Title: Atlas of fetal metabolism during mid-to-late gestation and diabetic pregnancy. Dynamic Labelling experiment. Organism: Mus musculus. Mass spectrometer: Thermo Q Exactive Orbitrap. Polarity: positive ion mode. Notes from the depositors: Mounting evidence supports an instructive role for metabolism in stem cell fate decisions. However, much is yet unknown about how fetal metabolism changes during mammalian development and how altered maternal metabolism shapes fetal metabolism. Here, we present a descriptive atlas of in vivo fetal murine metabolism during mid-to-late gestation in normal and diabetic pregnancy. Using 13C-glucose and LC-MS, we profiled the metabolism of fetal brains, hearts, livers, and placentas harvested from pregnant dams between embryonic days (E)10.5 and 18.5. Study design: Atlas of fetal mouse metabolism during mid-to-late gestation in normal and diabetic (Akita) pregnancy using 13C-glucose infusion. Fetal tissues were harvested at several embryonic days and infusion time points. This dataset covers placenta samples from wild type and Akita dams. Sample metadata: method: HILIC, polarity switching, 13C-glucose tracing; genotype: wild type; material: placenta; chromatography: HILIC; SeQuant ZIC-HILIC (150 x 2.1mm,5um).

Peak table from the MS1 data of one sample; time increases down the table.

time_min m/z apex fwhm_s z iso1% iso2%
1.79 207.1737 1.2e5 9 - - -
1.79 165.1269 1.2e5 12 - - -
1.79 270.2785 1.2e5 15 - - -
1.79 279.2307 1.1e5 12 - - -
1.79 86.0593 1.1e5 12 - - -
1.79 179.1424 1.0e5 18 - - -
1.79 240.2675 1.0e5 12 - - -
1.79 804.5466 1.0e5 18 - - -
1.79 97.1002 9.6e4 21 - - -
1.79 111.1168 9.5e4 15 - - -
1.79 466.3285 9.3e4 9 - - -
1.84 228.2314 3.5e6 12 1 18 -
1.84 200.2003 2.3e6 9 - - -
1.84 703.5719 1.7e6 12 1 40 -
1.84 509.5024 8.3e5 12 - - -
1.84 283.1166 5.6e5 12 - - -
1.84 701.5559 5.3e5 12 1 37 -
1.84 760.5809 5.1e5 18 1 40 -
1.84 228.1951 4.8e5 15 - - -
1.84 786.5972 4.7e5 18 1 42 23
1.84 810.5970 4.1e5 18 1 70 -
1.84 243.1823 3.6e5 12 - - -
1.84 438.2959 3.5e5 12 - - -
1.84 401.1579 3.2e5 18 - - -
1.84 734.5658 3.2e5 18 1 48 -
1.84 732.5506 2.7e5 15 1 33 -
1.84 119.0490 1.8e5 15 - - -
1.84 276.2311 1.8e5 12 - - -
1.84 780.5495 1.6e5 21 1 76 -
1.84 158.1534 1.4e5 18 - - -
1.84 756.5497 1.4e5 15 - - -
1.84 123.0802 9.1e4 21 - - -
1.89 524.3693 8.6e6 9 1 28 -
1.89 544.3376 1.5e6 9 - - -
1.89 546.3513 1.2e6 9 - - -
1.89 163.1324 9.4e5 9 - - -
1.89 428.3721 6.7e5 9 - - -
1.89 288.2879 2.9e5 15 - - -
1.89 79.0216 1.3e5 217 - - -
1.89 725.5539 9.9e4 13 - - -
1.94 496.3380 2.0e7 13 1 26 -
1.94 520.3382 2.6e6 13 - - -
1.94 522.3541 1.6e6 9 - - -
1.94 400.3407 1.4e6 9 - - -
1.94 372.3095 1.3e6 10 - - -
1.94 172.1327 6.6e5 13 1 10 -
1.94 249.1260 6.5e5 10 - - -
1.94 104.1071 5.9e5 10 - - -
1.94 155.1062 3.0e5 13 - - -
1.94 345.2046 1.3e5 10 - - -
1.94 198.1484 1.2e5 13 - - -
1.99 370.2939 7.2e5 10 - - -
1.99 347.2204 4.8e5 10 - - -
1.99 217.1540 2.9e5 10 - - -
1.99 120.0807 2.1e5 13 - - -
1.99 158.1171 1.7e5 10 - - -
1.99 239.1382 1.5e5 41 - - -
1.99 166.0858 1.3e5 10 - - -
1.99 237.1225 9.0e4 10 - - -
2.05 212.0944 6.9e6 33 1 7 4
2.05 128.9533 3.4e6 13 - - -
2.05 234.0763 1.7e6 16 1 6 4
2.05 170.1171 1.5e6 13 - - -
2.05 171.1123 9.2e5 41 1 8 11
2.05 203.1385 4.9e5 10 - - -
2.05 234.9170 4.6e5 16 - - -
2.05 168.9455 2.8e5 13 - - -
2.05 274.9092 2.8e5 23 - - -
2.05 184.1327 2.6e5 13 - - -
2.05 118.0861 2.3e5 124 - - -
2.05 194.0841 1.7e5 36 - - -
2.05 153.0906 1.4e5 13 - - -
2.05 328.2467 1.4e5 19 - - -
2.05 99.0555 1.3e5 10 - - -
2.05 167.1062 1.3e5 13 - - -
2.05 340.8806 1.2e5 23 - - -
2.05 193.0942 1.1e5 16 - - -
2.05 86.0967 1.0e5 26 - - -
2.05 190.1068 9.9e4 19 - - -
2.05 152.0702 9.3e4 16 - - -
2.10 304.2105 4.2e5 9 1 16 -
2.10 104.0707 1.6e5 50 - - -
2.16 220.1172 1.6e6 16 1 9 1
2.16 242.0990 2.4e5 13 1 9 -
2.16 302.1949 2.1e5 27 - - -
2.16 258.1690 1.4e5 30 1 16 -
2.27 181.0255 1.6e5 13 - - -
2.38 298.0956 3.8e5 24 1 11 4
2.56 153.0653 1.8e5 10 - - -
2.61 123.0501 1.3e5 17 - - -
2.67 123.0551 2.2e7 21 1 7 -
2.67 124.0521 1.7e5 21 1 8 -
2.78 153.0653 4.8e5 24 1 7 2
2.96 246.1690 9.6e5 57 1 13 1
2.96 134.0266 3.8e5 44 1 5 -
2.96 191.0478 3.8e5 54 1 6 4
2.96 88.0218 9.6e4 47 - - -
3.01 142.0858 9.1e4 33 1 8 -
3.07 240.1008 2.2e5 30 1 16 -
3.12 151.0610 9.2e4 30 1 6 -
3.17 232.1535 9.8e5 47 1 12 1
3.23 202.1795 1.3e5 20 1 10 -
3.35 121.0839 1.8e5 24 - - -
3.35 103.0543 1.0e5 14 - - -
3.41 268.1028 1.2e6 30 1 10 1
3.41 113.1155 3.7e5 24 - - -
3.41 141.0654 1.9e5 64 1 7 -
3.41 114.0548 1.1e5 17 1 6 -
3.57 158.1170 2.1e6 10 - - -
3.57 276.1793 5.7e5 57 1 14 2
3.68 136.0614 5.2e5 23 1 5 -
3.79 138.0545 2.6e5 13 - - -
3.79 204.0431 1.7e5 40 1 6 -
3.79 114.0912 1.5e5 13 - - -
3.85 120.0806 1.9e7 13 1 9 -
3.85 166.0857 1.6e7 13 1 10 -
3.85 114.0661 2.0e6 27 1 5 -
3.85 210.0494 4.0e5 13 - - -
3.85 149.0593 3.8e5 13 - - -
3.85 118.0651 2.7e5 13 - - -
3.85 193.0941 2.3e5 13 - - -
3.90 218.1379 3.2e6 43 1 12 1
3.90 166.0719 2.1e5 26 1 7 -
3.90 84.0447 1.5e5 13 - - -
4.01 158.1171 1.7e7 37 1 9 -
4.01 162.0754 5.8e6 16 - - -
4.01 138.0545 3.1e5 20 - - -
4.01 241.1536 1.3e5 63 1 18 -
4.07 200.1275 1.1e5 33 - - -
4.07 318.1896 9.9e4 53 1 20 -
4.07 158.1118 9.4e4 40 - - -
4.12 137.0454 6.6e6 20 1 5 -
4.12 159.0271 1.1e6 27 1 5 -
4.12 138.0424 9.6e4 20 - - -
4.18 175.0009 2.0e5 23 - - -
4.24 162.0754 1.2e7 14 1 6 1
4.24 130.0496 2.5e6 20 1 6 -
4.24 116.0705 2.0e6 20 1 5 -
4.24 145.0490 1.2e6 26 1 7 -
4.24 234.0761 7.3e5 43 1 7 5
4.24 209.0912 5.1e5 17 1 11 -
4.24 84.0447 4.7e5 20 1 4 -
4.24 112.0505 3.4e5 23 - - -
4.24 192.0647 2.8e5 17 1 13 -
4.24 184.0573 2.3e5 17 - - -
4.24 206.0391 2.1e5 17 - - -
4.24 144.0653 1.2e5 17 - - -
4.24 136.0752 9.2e4 17 - - -
4.29 132.1015 6.6e6 26 1 6 -
4.29 250.0498 3.9e5 20 1 7 9
4.35 86.0967 2.6e6 23 1 6 -
4.35 262.1637 1.8e6 33 1 13 -
4.35 133.1048 4.8e5 19 1 6 -
4.35 217.0673 3.8e5 23 - - -
4.35 144.1060 2.4e5 20 - - -
4.35 85.0282 2.1e5 34 - - -
4.35 85.0275 1.9e5 16 - - -
4.35 178.0856 1.3e5 30 - - -
4.35 176.0653 1.1e5 26 - - -
4.40 204.1223 9.0e7 34 1 10 4
4.40 144.1014 4.9e7 26 1 0 -
4.40 145.1047 3.7e6 26 1 4 -
4.40 205.1200 2.7e5 31 - - -
4.45 204.1144 4.8e5 31 1 24 -
4.45 307.0424 4.7e5 12 - - -
4.45 291.0686 4.2e5 16 - - -
4.45 186.1117 2.1e5 16 - - -
4.45 76.0760 1.2e5 19 - - -
4.50 150.0578 1.6e6 25 1 5 -
4.50 133.0314 8.9e5 22 - - -
4.50 104.0529 3.7e5 19 - - -
4.50 283.1616 1.8e5 16 - - -
4.55 261.1798 1.2e6 12 1 9 -
4.60 118.0800 1.1e6 34 - - -
4.60 118.0775 5.3e5 34 - - -
4.60 193.1540 1.7e5 12 - - -
4.60 114.0913 1.7e5 77 - - -
4.60 118.0651 1.4e5 37 - - -
4.65 118.0971 3.0e5 31 - - -
4.65 118.1036 1.5e5 37 - - -
4.71 257.1460 5.2e6 34 1 12 -
4.71 118.0816 4.0e6 25 1 3 2
4.71 118.0896 2.8e6 37 1 5 84
4.71 321.2006 2.7e6 22 1 14 5
4.71 118.0917 1.5e6 31 1 10 7
4.71 118.0789 8.8e5 25 1 16 11
4.71 118.0717 5.9e5 28 - - -
4.71 118.0943 5.2e5 31 - - -
4.71 374.2244 4.9e5 25 - - -
4.71 269.0869 1.1e5 25 - - -
4.71 390.1980 9.6e4 19 - - -
4.76 140.0677 2.4e6 31 1 6 -
4.76 188.0700 2.4e6 16 1 10 -
4.76 205.0964 1.0e6 16 - - -
4.76 118.1004 3.3e5 31 - - -
4.76 118.0760 2.7e5 31 - - -
4.76 146.0596 1.2e5 12 - - -
4.81 118.0861 5.6e8 37 1 0 -
4.81 235.1643 4.6e7 25 1 11 1
4.81 119.0893 3.1e7 37 1 2 -
